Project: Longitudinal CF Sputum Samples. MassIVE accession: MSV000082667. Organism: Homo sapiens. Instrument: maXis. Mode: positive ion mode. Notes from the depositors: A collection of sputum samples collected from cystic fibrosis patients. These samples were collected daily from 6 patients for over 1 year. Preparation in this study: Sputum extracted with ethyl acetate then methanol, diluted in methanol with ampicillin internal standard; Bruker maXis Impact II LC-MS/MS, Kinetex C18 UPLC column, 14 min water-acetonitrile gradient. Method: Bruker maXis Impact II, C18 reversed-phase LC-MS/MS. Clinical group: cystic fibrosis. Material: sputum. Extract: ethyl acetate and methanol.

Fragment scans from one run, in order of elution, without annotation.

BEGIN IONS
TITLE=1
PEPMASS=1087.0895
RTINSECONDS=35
922.0078 999
923.0105 221
166.0847 155
924.0343 30
END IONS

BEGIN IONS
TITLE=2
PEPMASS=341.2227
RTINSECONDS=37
110.0706 999
280.1653 274
215.1396 168
185.1268 160
276.1671 135
274.2094 110
284.1935 85
236.1754 82
235.1467 80
191.1162 79
332.7071 75
136.0741 74
315.2002 73
84.0812 70
END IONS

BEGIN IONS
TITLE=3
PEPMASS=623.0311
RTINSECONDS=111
539.9960 999
623.0321 784
477.9993 547
446.4256 322
526.2390 310
392.7849 291
297.8651 281
558.0042 281
125.9922 269
299.1969 256
300.0573 256
484.8713 237
351.9622 234
421.0520 234
END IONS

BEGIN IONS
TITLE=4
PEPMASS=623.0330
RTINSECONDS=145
623.0412 999
540.0081 389
393.9685 361
244.8723 215
384.9980 215
289.9999 176
330.8406 171
376.1595 171
603.1490 165
456.7643 153
230.1466 146
457.9995 146
423.1827 144
343.9820 142
END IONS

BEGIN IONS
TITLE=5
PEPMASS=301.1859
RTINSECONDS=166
129.1012 999
272.1322 622
84.0795 435
183.1230 300
140.0766 221
195.0755 216
110.0694 214
240.1356 203
195.1123 200
156.0734 195
213.0902 191
86.0947 181
251.1503 161
289.1664 160
END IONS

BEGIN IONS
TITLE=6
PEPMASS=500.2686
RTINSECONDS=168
500.2749 999
498.2979 838
369.1749 545
240.1311 420
497.7700 415
129.1008 377
243.1297 374
317.1825 250
110.0687 249
229.1495 226
159.0769 194
185.1264 182
423.2129 176
393.2011 168
END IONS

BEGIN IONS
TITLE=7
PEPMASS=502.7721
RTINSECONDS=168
500.2691 999
129.1024 306
200.1019 274
240.1320 257
369.1755 219
243.1315 209
315.1262 208
260.1645 204
215.1389 204
384.2200 204
351.1581 200
217.0776 196
260.1935 192
84.0452 170
END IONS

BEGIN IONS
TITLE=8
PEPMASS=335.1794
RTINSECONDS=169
281.1229 999
235.1177 310
320.1346 306
263.1146 298
129.1008 257
136.0766 256
188.0730 223
239.1136 218
110.0706 194
84.0778 173
120.0793 165
209.1141 164
180.0744 163
321.1429 158
END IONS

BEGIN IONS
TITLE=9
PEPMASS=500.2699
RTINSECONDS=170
129.1014 999
240.1302 491
197.1260 364
369.1763 262
500.2706 259
351.1628 197
187.0718 174
243.1329 172
215.1373 169
399.2289 146
222.1219 143
226.1160 119
286.1426 115
227.1190 113
END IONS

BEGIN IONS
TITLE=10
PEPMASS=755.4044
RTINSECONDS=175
526.2943 999
230.1124 972
755.3947 723
343.1981 505
413.2098 387
398.2383 354
498.3034 324
438.2261 272
214.1186 259
327.1996 247
215.1246 229
231.1168 218
396.1851 204
415.2592 194
END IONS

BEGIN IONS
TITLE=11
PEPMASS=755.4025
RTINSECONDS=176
526.2951 999
230.1115 975
755.4022 782
413.2183 719
498.3027 584
343.1989 555
327.2064 264
527.2958 230
438.2381 226
385.2164 220
325.1492 215
200.1012 213
499.3061 205
509.2725 177
END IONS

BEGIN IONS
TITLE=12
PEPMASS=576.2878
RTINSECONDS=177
576.2870 999
348.1658 358
110.0713 223
321.1764 115
234.1442 108
320.1739 93
349.1715 71
229.1540 67
215.1378 58
187.1073 49
349.1377 47
330.1664 47
560.2554 44
301.0726 40
END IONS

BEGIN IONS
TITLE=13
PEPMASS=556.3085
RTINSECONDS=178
230.1130 999
214.1175 479
201.1224 309
136.0732 263
186.1230 229
213.0856 205
340.7310 153
241.0807 151
181.0596 149
129.1036 123
212.1049 122
187.1080 120
120.0792 119
202.1257 117
END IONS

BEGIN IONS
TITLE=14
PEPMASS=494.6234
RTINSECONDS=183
456.2928 999
386.1771 835
129.1021 722
187.1083 691
136.0740 688
215.1328 661
281.1470 530
492.2784 530
457.2918 482
230.1116 466
365.1888 443
187.1395 433
195.0867 425
263.1400 406
END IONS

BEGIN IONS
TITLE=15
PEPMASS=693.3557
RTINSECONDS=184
373.2072 999
219.1347 243
201.1225 214
256.1276 206
278.1483 189
136.0716 167
355.1953 162
374.2105 161
435.1920 161
321.1569 126
244.0887 108
691.3486 106
322.1564 105
251.1049 103
END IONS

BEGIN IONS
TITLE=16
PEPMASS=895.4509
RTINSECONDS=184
895.4488 999
693.3599 104
694.3630 94
413.2346 88
465.2086 88
676.3232 74
397.2479 69
245.1328 67
568.3066 66
279.1395 65
557.2811 64
483.2162 62
893.4373 60
457.1641 56
END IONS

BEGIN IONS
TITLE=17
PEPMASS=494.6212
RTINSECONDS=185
215.1032 999
263.1377 886
230.1123 771
456.2910 698
215.1392 678
457.2932 468
386.1776 444
268.1397 409
217.1232 397
195.0886 385
244.1687 368
182.0814 359
159.0929 351
202.0835 350
END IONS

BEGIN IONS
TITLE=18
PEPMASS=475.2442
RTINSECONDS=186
244.0934 999
129.1016 911
245.0758 839
201.1239 804
215.1388 682
231.1697 568
199.0711 484
229.1156 456
227.0630 276
132.1013 270
217.0818 269
244.1620 263
246.0831 263
110.0689 252
END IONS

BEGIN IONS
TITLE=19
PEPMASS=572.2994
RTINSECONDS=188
229.1532 999
572.2975 500
129.1012 451
442.2278 414
507.2636 390
464.7212 388
569.3719 318
231.0997 311
543.2743 280
201.1206 267
187.1120 255
245.0782 252
355.2311 231
507.7658 228
END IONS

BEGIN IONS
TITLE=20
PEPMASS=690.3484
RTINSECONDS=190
435.1893 999
251.1019 293
185.0903 291
436.1956 277
690.3483 265
201.1252 176
185.1297 171
268.1272 163
215.1365 151
506.2285 150
157.1322 139
437.1928 130
338.1333 128
167.0822 118
END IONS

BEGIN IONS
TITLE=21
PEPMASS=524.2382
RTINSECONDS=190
201.1216 999
136.0749 486
129.1011 441
237.0856 310
202.1237 267
165.0533 253
229.1537 229
226.1243 224
215.1353 215
280.0964 206
338.1494 206
110.0746 205
262.0719 205
229.1229 186
END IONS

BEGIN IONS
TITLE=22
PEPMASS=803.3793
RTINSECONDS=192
668.2860 999
803.3786 904
415.2547 854
686.2948 714
559.3038 428
658.3026 281
424.2157 269
650.2826 237
298.1690 232
442.2266 216
337.1836 195
573.2134 189
414.2295 184
245.0708 183
END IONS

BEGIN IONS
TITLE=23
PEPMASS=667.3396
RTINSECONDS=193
230.1118 999
297.1554 480
325.1493 280
213.0845 135
229.1544 134
343.1953 119
279.1338 109
203.1057 106
279.0938 90
136.0733 82
298.1699 81
185.0903 74
438.2400 71
392.2275 69
END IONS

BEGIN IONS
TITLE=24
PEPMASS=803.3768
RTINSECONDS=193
803.3792 999
668.2858 864
415.2521 574
686.2950 493
472.2779 309
669.2886 282
242.1135 277
559.3066 274
573.2144 264
650.2740 236
311.1342 228
801.4390 226
424.2170 221
555.2001 210
END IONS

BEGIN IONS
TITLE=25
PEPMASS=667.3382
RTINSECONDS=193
230.1116 999
297.1536 457
325.1512 367
231.1144 204
392.2166 117
229.1536 95
213.0876 80
279.0906 74
298.1562 74
129.0999 67
229.1122 64
185.0928 60
183.1521 59
201.1198 58
END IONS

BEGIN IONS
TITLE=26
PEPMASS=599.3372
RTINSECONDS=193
284.1210 999
599.3439 902
397.2053 876
486.2531 703
369.2136 433
155.0804 430
285.1273 332
268.1645 320
183.1504 316
129.1009 305
265.1171 282
482.2965 260
203.1399 257
211.1414 242
END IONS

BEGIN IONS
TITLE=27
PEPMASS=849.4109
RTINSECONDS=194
849.4058 999
502.2483 157
348.1671 88
661.2994 54
640.3286 42
847.4258 41
110.0670 40
560.2460 40
807.9992 39
845.4421 38
831.3873 30
639.2987 29
279.0858 29
736.3101 27
END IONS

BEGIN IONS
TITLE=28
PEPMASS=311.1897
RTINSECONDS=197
235.1169 999
110.0708 739
129.1016 423
209.1008 382
181.1069 335
166.0608 285
162.1023 263
157.1325 231
207.1265 195
236.1207 185
120.0792 137
306.1553 106
136.0767 99
138.0668 92
END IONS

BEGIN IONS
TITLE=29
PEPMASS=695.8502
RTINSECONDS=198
695.8510 999
357.1753 666
244.0911 596
674.3469 461
514.2584 446
694.3339 359
215.1432 338
497.2472 294
684.3589 279
613.3336 275
574.2981 267
596.3111 258
693.3615 245
493.1990 224
END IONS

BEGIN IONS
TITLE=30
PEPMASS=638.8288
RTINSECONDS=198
414.2326 999
382.2064 385
637.3055 373
215.1418 315
203.1025 221
243.1310 220
636.3250 183
415.2458 181
526.2930 179
436.2527 171
527.3103 165
617.3301 165
410.2384 155
419.1623 152
END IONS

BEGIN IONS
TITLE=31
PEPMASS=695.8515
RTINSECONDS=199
695.8546 999
357.1776 581
244.0919 358
596.3117 214
684.3722 211
215.1383 196
674.3514 190
514.2550 187
574.3076 156
693.3889 151
687.3350 139
497.2368 131
271.1756 130
564.2475 126
END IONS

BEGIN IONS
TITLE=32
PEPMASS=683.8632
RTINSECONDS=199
683.8635 999
682.3278 90
470.2936 73
229.1557 67
230.1141 59
675.3766 56
597.3141 52
667.3516 52
415.2207 51
467.2676 51
472.2362 50
326.1673 48
201.1234 47
500.2799 46
END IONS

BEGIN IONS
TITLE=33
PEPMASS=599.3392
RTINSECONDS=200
284.1245 999
397.2068 694
599.3414 619
486.2558 497
369.2137 307
155.0815 220
510.2917 203
482.2993 175
487.2585 163
211.1438 151
300.1584 138
215.1411 137
285.1255 129
256.1334 128
END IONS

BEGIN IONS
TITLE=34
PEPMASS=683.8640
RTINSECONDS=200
683.8660 999
229.1548 173
682.3278 78
681.3300 67
675.3514 65
674.3755 63
467.2585 59
129.1001 55
470.3038 53
215.1339 46
472.2338 45
369.1815 44
201.0913 41
368.1942 39
END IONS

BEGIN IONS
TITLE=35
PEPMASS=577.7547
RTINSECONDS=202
185.1652 999
120.0801 871
187.0697 823
575.3207 759
413.1314 715
166.0890 681
277.1142 610
229.1184 603
213.1584 551
235.1096 535
245.0792 511
215.1411 509
229.1498 505
445.2040 505
END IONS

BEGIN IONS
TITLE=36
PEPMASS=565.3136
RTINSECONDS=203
565.3183 999
136.0747 127
277.1230 125
563.3281 122
203.1015 114
272.1593 104
385.2129 103
243.1359 103
215.1376 101
556.8152 101
86.0948 89
229.1522 88
120.0787 76
289.1841 75
END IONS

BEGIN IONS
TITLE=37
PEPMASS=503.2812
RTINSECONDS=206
129.1016 999
503.2837 615
263.1408 483
215.1371 470
372.1946 389
136.0726 353
231.0949 336
259.0925 325
187.1053 316
173.1288 306
243.1352 296
229.1502 291
202.0793 287
230.1521 283
END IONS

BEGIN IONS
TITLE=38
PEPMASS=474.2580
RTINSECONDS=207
215.1381 999
201.1226 662
231.0974 488
229.1177 476
245.1849 441
136.0747 403
229.1558 391
228.1330 380
120.0804 314
279.1347 299
363.1842 290
230.0761 276
343.1610 256
243.1353 253
END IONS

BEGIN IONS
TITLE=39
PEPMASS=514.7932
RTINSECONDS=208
514.7939 999
215.1369 429
243.1312 261
229.1526 191
312.1930 156
229.1164 153
387.1976 132
457.1891 120
458.2559 115
272.1554 108
409.1729 104
458.7457 99
257.1400 95
201.1254 94
END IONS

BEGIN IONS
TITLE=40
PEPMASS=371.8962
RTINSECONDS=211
129.0998 999
229.1505 741
143.1169 702
215.1358 380
181.0600 360
197.1282 291
357.2454 282
116.0678 260
242.1543 259
120.0787 251
136.0729 249
233.1298 242
243.1333 223
270.1920 222
END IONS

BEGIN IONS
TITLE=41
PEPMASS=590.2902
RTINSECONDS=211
136.0755 999
239.1011 778
439.2308 631
229.1532 615
350.1331 581
182.0805 567
215.1380 551
457.2439 529
590.2927 464
293.1110 407
346.1233 407
340.1675 396
357.1783 355
217.0817 354
END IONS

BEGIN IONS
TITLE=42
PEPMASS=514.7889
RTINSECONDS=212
215.1377 999
243.1318 447
460.2512 284
357.1773 269
514.7864 240
201.1225 182
186.1227 164
214.1166 164
229.1569 128
187.1439 120
251.1460 114
86.0949 113
285.1386 112
185.1659 91
END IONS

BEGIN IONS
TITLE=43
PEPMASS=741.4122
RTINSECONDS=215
741.4152 999
610.3217 329
511.2527 291
398.1680 125
612.3373 123
215.1434 120
611.3202 114
129.0990 112
228.1297 110
120.0819 106
443.1759 105
287.1515 104
628.3239 100
229.1215 93
END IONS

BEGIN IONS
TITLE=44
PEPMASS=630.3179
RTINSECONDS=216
500.2290 999
136.0750 718
401.1638 611
387.1524 545
501.2400 489
315.1622 477
281.1475 469
630.3218 425
265.1150 411
428.2484 376
628.3619 361
286.1397 360
473.2476 344
563.2725 317
END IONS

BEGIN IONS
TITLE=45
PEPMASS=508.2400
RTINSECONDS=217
230.0773 999
202.0824 489
120.0787 369
159.0888 325
184.0697 311
215.1362 299
201.1243 259
264.1420 231
86.0942 224
136.0744 220
185.0547 210
129.1031 195
229.1510 178
157.0621 164
END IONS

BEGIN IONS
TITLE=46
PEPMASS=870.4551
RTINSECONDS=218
628.3270 999
870.4541 824
629.3295 390
398.1630 383
739.3657 313
640.2930 222
497.2319 156
740.3644 123
622.2881 122
512.2496 104
511.2437 90
399.1850 89
721.3559 88
641.2880 83
END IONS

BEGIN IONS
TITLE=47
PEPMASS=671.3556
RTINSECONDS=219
227.1017 999
443.2487 834
326.1684 521
199.1080 241
229.1503 230
183.1494 204
444.2547 168
455.2133 167
251.1154 162
215.1398 157
201.1234 144
245.1315 104
376.1121 101
555.3475 98
END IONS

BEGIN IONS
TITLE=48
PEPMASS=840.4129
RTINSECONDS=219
840.4126 999
197.1248 127
310.2121 120
602.3221 115
229.1533 102
741.3287 92
374.2063 89
473.2812 83
286.1476 79
211.1403 78
293.1096 75
183.1483 74
503.2468 74
215.1368 74
END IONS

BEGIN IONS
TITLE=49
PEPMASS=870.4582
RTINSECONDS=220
628.3301 999
870.4572 762
398.1659 363
739.3608 341
497.2346 307
629.3342 296
640.2963 204
721.3429 166
641.2949 130
740.3619 122
287.1316 95
498.2400 90
622.2775 76
270.1068 73
END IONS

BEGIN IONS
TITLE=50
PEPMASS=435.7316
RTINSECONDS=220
398.1684 999
215.1373 888
120.0793 659
213.0865 601
287.1343 542
370.1718 458
86.0941 426
197.1257 385
129.1008 342
399.1650 280
380.1549 251
136.0742 226
185.0946 222
274.1191 219
END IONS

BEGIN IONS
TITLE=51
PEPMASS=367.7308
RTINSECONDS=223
235.1176 999
157.1322 392
86.0964 277
306.1552 250
110.0711 248
207.1233 221
173.1274 205
166.0586 204
181.1058 193
209.1026 172
236.1220 115
162.0995 100
132.0998 97
307.1562 86
END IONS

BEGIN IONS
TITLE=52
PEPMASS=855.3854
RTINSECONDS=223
855.3830 999
736.3365 288
741.3444 247
742.3468 236
531.2090 212
368.1498 184
239.1027 173
852.4403 133
532.2035 125
851.8417 111
765.3525 109
229.1206 97
736.8468 96
764.8514 93
END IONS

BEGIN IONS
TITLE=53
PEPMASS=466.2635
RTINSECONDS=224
120.0792 999
166.0854 552
201.1235 508
466.2639 386
300.1546 353
159.0927 290
215.1375 252
392.2217 242
281.1124 235
129.0981 220
143.1191 218
240.1376 209
136.0730 209
235.1194 207
END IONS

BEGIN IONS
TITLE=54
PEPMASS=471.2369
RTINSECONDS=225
215.1373 999
243.1334 583
173.1284 492
211.1429 343
183.1490 339
201.1236 329
136.0745 270
228.1326 270
229.1525 265
185.1670 223
199.1776 222
231.1705 219
129.1026 212
468.3634 210
END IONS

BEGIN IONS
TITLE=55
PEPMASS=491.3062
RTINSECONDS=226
263.1388 999
120.0793 364
247.1112 349
229.1197 325
203.1352 313
189.0855 312
284.1223 291
188.0695 289
318.1810 241
229.1555 234
201.1227 233
360.1571 228
468.3601 220
215.1402 212
END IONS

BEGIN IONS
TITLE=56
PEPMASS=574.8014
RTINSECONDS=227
502.7731 999
166.0839 548
503.2764 439
279.1698 346
420.2406 291
406.2338 263
336.1408 255
406.7399 234
363.6917 221
574.7958 213
217.1216 198
201.1176 197
215.1377 197
503.7768 173
END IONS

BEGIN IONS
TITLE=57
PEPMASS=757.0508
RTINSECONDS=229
187.1068 999
185.1660 573
213.1587 499
665.8675 394
757.0486 317
665.3638 291
755.3568 269
188.1082 234
288.1513 227
215.1358 193
754.8950 193
751.3626 180
686.3383 178
572.2969 176
END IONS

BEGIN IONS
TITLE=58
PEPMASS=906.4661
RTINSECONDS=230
906.4652 999
903.5281 48
471.2589 46
263.1358 30
677.4182 28
904.4352 25
815.4259 22
904.5161 21
678.3969 21
467.2399 20
902.5110 20
762.4163 17
793.3989 17
230.0719 17
END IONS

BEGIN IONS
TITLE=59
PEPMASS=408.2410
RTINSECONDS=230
401.2281 999
120.0819 907
254.1591 869
185.0991 851
373.2328 792
237.1352 617
129.1007 467
240.1329 457
384.2104 453
182.0795 436
211.1445 417
326.1606 401
356.2042 398
229.1496 379
END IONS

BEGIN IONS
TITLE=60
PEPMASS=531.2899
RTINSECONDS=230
215.1385 999
120.0784 177
362.2054 146
216.1425 107
217.0810 102
187.1409 91
350.6848 83
173.1270 76
104.0520 75
300.1561 68
229.1528 66
245.1282 65
318.1770 64
301.1630 63
END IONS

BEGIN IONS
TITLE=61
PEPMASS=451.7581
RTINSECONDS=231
173.1268 999
230.0754 724
417.2448 538
202.0810 480
120.0800 280
184.0701 235
185.0550 234
201.1229 226
281.1115 207
343.1618 192
288.2029 190
304.1629 173
351.6996 161
254.1607 147
END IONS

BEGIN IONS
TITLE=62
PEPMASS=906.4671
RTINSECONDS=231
906.4643 999
903.5143 114
902.5042 104
677.4017 38
244.1291 34
229.1221 30
553.3040 27
343.1587 27
376.2256 25
741.3742 25
649.2808 25
890.4271 24
871.6064 24
904.5375 24
END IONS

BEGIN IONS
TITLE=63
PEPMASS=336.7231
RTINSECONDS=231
299.2179 999
327.2127 302
169.1076 270
214.1291 267
197.1018 224
282.1887 175
326.2295 144
155.0770 113
300.2126 111
157.1080 96
132.1025 67
310.1927 66
213.1447 61
233.1486 58
END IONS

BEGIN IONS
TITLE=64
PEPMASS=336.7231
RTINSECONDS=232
299.2185 999
327.2102 324
214.1278 224
197.1024 185
300.2249 181
282.1972 161
86.0960 131
130.0632 122
231.1557 115
169.1079 101
187.1460 97
110.0717 87
328.2185 82
311.2169 68
END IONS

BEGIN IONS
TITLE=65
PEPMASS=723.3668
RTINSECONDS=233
213.1578 999
185.1648 685
229.1531 591
720.3898 572
723.3627 543
721.3857 353
215.1396 304
243.1334 294
300.1876 274
263.1335 246
558.2358 218
201.1219 199
717.3585 177
702.3856 171
END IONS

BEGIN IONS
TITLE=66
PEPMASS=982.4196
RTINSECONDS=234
982.4174 999
861.8854 246
833.3663 232
407.1591 213
861.1388 212
704.3187 206
861.3814 204
861.6308 192
834.3708 151
860.8768 135
705.3220 131
258.1067 118
300.1540 104
542.2906 100
END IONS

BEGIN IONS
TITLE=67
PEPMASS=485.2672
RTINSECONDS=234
215.1363 999
243.1341 909
227.1766 623
199.1807 439
197.1281 428
120.0791 400
245.1846 395
132.1002 383
86.0975 342
242.1473 342
136.0763 315
356.2144 270
244.1352 224
230.1521 189
END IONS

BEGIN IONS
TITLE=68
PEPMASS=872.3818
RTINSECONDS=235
872.3793 999
843.6205 37
870.4102 22
844.1259 20
843.8710 19
869.4529 18
861.1227 17
861.3730 17
862.1345 14
487.2521 14
870.5988 13
868.4064 13
844.3842 13
279.1301 11
END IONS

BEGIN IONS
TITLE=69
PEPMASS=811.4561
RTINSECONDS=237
811.4557 999
680.3599 458
252.1322 283
229.1534 245
438.2297 196
567.2795 180
155.0797 178
681.3688 167
351.2010 155
323.2042 103
652.3694 103
253.1338 103
224.1387 99
243.1340 88
END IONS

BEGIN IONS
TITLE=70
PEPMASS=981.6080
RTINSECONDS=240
981.6100 999
215.1372 121
861.1350 68
861.3715 47
861.6368 44
187.1123 38
843.6140 36
355.1620 33
862.1414 33
978.4846 31
843.3581 29
760.9332 27
539.2440 26
768.3445 26
END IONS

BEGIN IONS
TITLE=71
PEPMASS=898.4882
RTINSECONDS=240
898.4893 999
215.1380 378
767.3896 332
438.2310 307
754.4321 216
843.1237 211
768.3976 187
473.2454 177
675.3438 164
654.3146 155
439.2307 132
844.3732 130
654.3526 129
739.4117 129
END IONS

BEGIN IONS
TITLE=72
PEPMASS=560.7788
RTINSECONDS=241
380.1463 999
223.1069 839
398.1652 617
231.1711 449
251.1005 424
497.2365 320
132.1011 300
493.2237 266
173.1261 243
316.1475 235
381.1505 229
399.1668 225
427.2320 224
415.2518 222
END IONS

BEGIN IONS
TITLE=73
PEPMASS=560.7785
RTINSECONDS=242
223.1066 999
380.1449 827
398.1659 692
251.1015 553
497.2370 313
493.2304 310
231.1702 260
381.1476 241
287.1346 231
132.1009 172
270.1102 149
166.0842 128
213.0855 128
224.1073 119
END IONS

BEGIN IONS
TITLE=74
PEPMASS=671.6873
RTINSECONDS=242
263.1367 999
431.2119 676
544.2972 552
318.1284 328
457.2601 179
300.1201 155
227.1733 133
264.1406 125
585.2991 122
669.4157 120
229.1559 113
130.0631 110
413.2048 106
526.2867 103
END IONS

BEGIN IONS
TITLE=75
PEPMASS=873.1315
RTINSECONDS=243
279.1318 999
873.1306 246
280.1352 179
835.4360 106
458.2382 104
870.3988 96
869.6263 94
407.1931 69
557.3020 65
869.4025 59
871.0992 56
836.4350 55
871.4276 52
641.3236 50
END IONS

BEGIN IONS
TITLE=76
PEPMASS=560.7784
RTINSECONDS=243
380.1450 999
223.1073 800
251.1022 651
398.1674 602
287.1345 234
132.1010 229
497.2343 215
493.2269 208
231.1685 206
213.0853 158
381.1464 124
399.1689 122
224.1104 120
370.1700 117
END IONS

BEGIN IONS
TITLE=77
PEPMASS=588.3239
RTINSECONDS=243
344.1799 999
231.0965 836
457.2647 481
227.1719 295
345.1806 232
120.0808 221
203.1025 186
429.2672 180
245.1859 159
261.1584 155
215.1346 143
233.1650 142
573.3329 140
458.2660 136
END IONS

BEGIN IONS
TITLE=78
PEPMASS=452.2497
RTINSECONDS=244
173.1264 999
229.1549 755
343.1602 605
230.0770 518
302.1705 420
255.1434 381
132.1004 321
402.2101 311
449.2395 258
385.1846 245
277.1173 200
302.1460 196
174.1306 183
86.0972 180
END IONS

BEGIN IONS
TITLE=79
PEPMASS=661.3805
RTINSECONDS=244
299.1713 999
215.1376 743
171.1119 326
415.2537 285
446.2351 283
362.2055 218
300.1698 210
101.0704 208
216.1399 145
185.0901 144
143.1167 135
248.1434 132
298.1749 129
363.2085 86
END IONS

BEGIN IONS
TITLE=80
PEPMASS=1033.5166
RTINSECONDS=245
1033.5168 999
628.3289 530
629.3251 173
803.3618 160
902.4211 157
804.3478 122
1015.5144 110
1006.5286 76
741.4064 75
398.1858 65
469.2438 63
1031.1793 63
611.3072 62
903.4401 62
END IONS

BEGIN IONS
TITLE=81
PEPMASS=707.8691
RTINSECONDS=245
413.2391 999
576.3010 795
284.1965 486
415.2525 383
243.1340 302
424.2054 286
707.8701 236
577.3005 232
295.1643 230
414.2413 197
706.3541 193
537.2944 187
562.3199 184
640.3164 174
END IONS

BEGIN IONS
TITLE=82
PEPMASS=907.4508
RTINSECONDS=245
907.4541 999
343.1583 691
619.2697 623
864.4467 382
776.3588 314
548.2745 298
490.2306 284
230.0751 246
620.2664 205
565.2964 193
289.1842 192
891.4234 190
277.1169 189
272.1613 186
END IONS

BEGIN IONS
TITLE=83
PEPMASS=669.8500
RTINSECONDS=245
263.1372 999
323.1723 303
667.3382 209
120.0804 198
667.8391 172
212.1392 161
669.8530 151
229.1527 135
656.3983 131
667.4064 131
86.0941 115
668.3370 110
434.7335 92
668.2364 90
END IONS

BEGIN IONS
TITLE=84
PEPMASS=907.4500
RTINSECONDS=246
907.4507 999
343.1598 601
619.2722 369
890.4210 304
418.2292 292
230.0757 291
490.2281 280
272.1630 257
891.4330 242
289.1850 213
864.4738 201
620.2779 199
548.2805 190
287.1354 182
END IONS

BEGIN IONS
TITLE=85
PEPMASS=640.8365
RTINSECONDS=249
263.1374 999
229.1518 559
638.3868 371
399.2151 223
585.3043 208
638.3137 188
264.1410 185
120.0820 149
159.0902 139
243.1307 126
187.0764 125
625.3248 116
217.1306 115
86.0985 110
END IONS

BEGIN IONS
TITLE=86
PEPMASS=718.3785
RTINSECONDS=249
263.1383 999
715.3915 139
585.2889 132
631.8139 91
716.8708 88
318.1461 81
716.3947 81
226.1210 80
229.1553 76
587.3110 76
609.3340 75
586.3040 75
456.2765 74
472.2555 72
END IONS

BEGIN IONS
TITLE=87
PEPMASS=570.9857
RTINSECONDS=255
258.1439 999
86.0945 805
129.1008 461
166.0840 415
265.1507 386
217.1358 377
215.1415 320
245.1286 320
201.1202 300
199.1787 292
380.1424 280
229.1558 271
242.1824 269
259.1443 237
END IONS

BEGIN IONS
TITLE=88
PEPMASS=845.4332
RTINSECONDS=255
845.4305 999
843.3795 516
843.1248 449
843.6264 427
415.2578 381
843.8635 257
562.3287 178
842.9534 118
615.2687 110
705.2865 102
332.1534 97
842.4376 86
787.3911 84
778.4038 81
END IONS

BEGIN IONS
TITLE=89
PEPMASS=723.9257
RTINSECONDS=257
187.1439 999
215.1373 508
316.1499 231
229.1557 151
722.3841 148
330.1622 145
694.1346 107
120.0810 104
188.1492 101
453.2517 96
721.4320 94
712.7275 91
86.0973 86
713.0698 83
END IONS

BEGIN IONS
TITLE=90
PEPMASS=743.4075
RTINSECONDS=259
446.2597 999
741.3751 959
740.3776 729
614.3227 703
501.2474 649
187.1460 620
230.1598 554
743.4006 551
246.0919 545
596.3175 537
727.4136 534
741.8701 522
737.7598 517
400.2241 514
END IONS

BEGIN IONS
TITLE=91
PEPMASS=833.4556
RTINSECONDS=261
831.4301 999
831.9297 729
665.3680 314
215.1390 283
585.3203 221
800.4166 163
614.3483 150
584.8342 144
614.8451 140
666.3753 121
615.3571 94
665.8585 91
688.3770 83
159.0927 76
END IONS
